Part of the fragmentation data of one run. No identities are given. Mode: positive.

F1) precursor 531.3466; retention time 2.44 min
strong (>30%): 112.0543
medium (5-30%): 84.0862 157.1345 129.1068 241.0868 217.0829 226.1193 202.0861 203.1041 207.0824 101.0760 185.1327 110.0771 171.1124 187.1069 129.0677 191.1022 244.1268 215.1358 230.0822 187.0760 81.0383 213.0955 227.1046 185.1659 201.1255 113.0583 188.0729

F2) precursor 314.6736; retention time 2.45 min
strong (>30%): 143.1201 175.1209 136.0789 273.1174 116.0735 158.0944 110.0748 86.1014
medium (5-30%): 129.1074 171.1138 127.0885 155.0832 84.0850 255.1025 84.0491 195.0836 159.0772 130.0909 196.0728 187.0712 156.0778 120.0851 244.1653 229.1525 157.0983 141.0704 171.0785 231.0937

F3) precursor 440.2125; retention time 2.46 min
strong (>30%): 217.1162 143.1211 110.0752 267.1089
medium (5-30%): 171.1142 356.1467 424.1429 227.1019 396.1480 199.1070 221.1043 355.1642 218.1188 136.0662 239.1112 354.1725 235.1142 120.0826 129.1053 156.0787 245.1079 144.1249 378.1480 84.0857 152.0619 213.0894 328.1548 162.1049

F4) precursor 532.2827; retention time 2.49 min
strong (>30%): 159.0935 204.1344
medium (5-30%): 390.2110 147.1159 129.1054 532.2853 187.0880 186.1249 160.0959 130.0702 132.0831 391.2177 216.1361 205.1365 461.2465 130.0866 170.0624
weak (<5%): 258.1240 345.1907 143.0829 373.1850 230.1253 84.0867 158.0631 386.1798 329.1575 141.1044 315.1409

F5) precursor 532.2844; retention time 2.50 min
strong (>30%): 159.0933 204.1351
medium (5-30%): 390.2122 532.2854 147.1147 187.0886 129.1053 130.0673 186.1251 160.0954 132.0835 373.1854 130.0903 391.2126 461.2484 345.1908 205.1375
weak (<5%): 216.1336 84.0862 329.1544 244.1082 115.0908 386.1791 258.1241 143.0831 227.0814 170.0615 230.1269

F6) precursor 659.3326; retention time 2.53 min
strong (>30%): 126.0947 285.1544 544.2704 473.2363 526.2592 228.1344
medium (5-30%): 187.1446 659.3325 320.1576 187.1086 455.2271 391.1907 356.1925 508.2463 244.1246 143.1212 437.2152 233.1270 474.2397 545.2708 116.0760 516.2714 438.2093 242.1495 457.2361 189.0861 358.2078 386.2010

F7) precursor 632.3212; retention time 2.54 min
strong (>30%): 217.1183 200.1412 183.1148
medium (5-30%): 228.1322 398.2047 171.0779 318.1602 630.3514 147.0783 218.1234 182.1331 380.1891 416.2019 101.0773 297.1546 211.1087 614.3114 632.3140 244.1228 201.1429 152.0574 315.1702 298.1357 399.2120 161.0949 226.0841 381.1675 136.0619

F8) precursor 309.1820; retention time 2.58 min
strong (>30%): 175.1196 110.0756 129.1063 136.0796 84.0867 156.0795 187.1095
medium (5-30%): 143.1235 141.1048 86.1002 84.0513 130.0532 130.0926 147.1118 227.1051 235.1118 173.1272 120.0823 246.1568 169.1336 102.0610 158.0965 209.0910 186.1272 171.0782 137.0858 183.1154 249.0941

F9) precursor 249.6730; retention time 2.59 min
strong (>30%): 175.1206
medium (5-30%): 86.1018 158.0944 130.1003 116.0743 140.0829 176.1218 110.0743 195.1137 112.0895 185.1046
weak (<5%): 230.1532 115.0896 199.1810 212.1415 213.1234 114.1090 143.0838 156.0797 129.1040 144.0653

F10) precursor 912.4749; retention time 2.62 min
strong (>30%): 912.4772
medium (5-30%): 563.2549 637.3276
weak (<5%): 237.1338 766.3731 676.3469 350.2239 566.2969 894.4612 767.3646 244.1304 638.3319 166.0590 451.2633 204.0850 147.0786 677.3676 567.2902 138.0618 454.2299 152.0627 687.3296 462.2099 272.1235 909.3853 147.1120 366.1371 564.2560

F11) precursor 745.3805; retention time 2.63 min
strong (>30%): 745.3811
medium (5-30%): 175.1202 329.1439 136.0627 258.1068 742.3691
weak (<5%): 454.2256 152.0602 287.1340 86.1008 488.2726 243.1018 743.3619 187.1090 544.2190 216.0859 687.3140 341.1802 229.1332 492.0618 444.1983 116.0733 330.1144 396.1492 371.2217 489.2917 112.0910 201.1279

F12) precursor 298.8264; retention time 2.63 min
strong (>30%): 156.0790 110.0754
medium (5-30%): 189.0873 86.1009 120.0831 217.0833 84.0859 175.1221 171.0777 126.0579 129.1042 111.0811 157.0810 144.0662 154.0528 136.0643 240.1331 269.1616 84.0495 229.1540 136.0777
weak (<5%): 147.0466 251.1517 147.1168 223.1591 215.1392 130.0882 173.1301

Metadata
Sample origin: Mus musculus
MS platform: maXis 4G
Preparation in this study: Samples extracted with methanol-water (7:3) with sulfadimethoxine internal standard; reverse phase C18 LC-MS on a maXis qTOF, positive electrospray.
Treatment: taurocholic acid gavage
Material: ileum
Extract: methanol-water (7:3)
Dataset: Bile acids gavage experiment
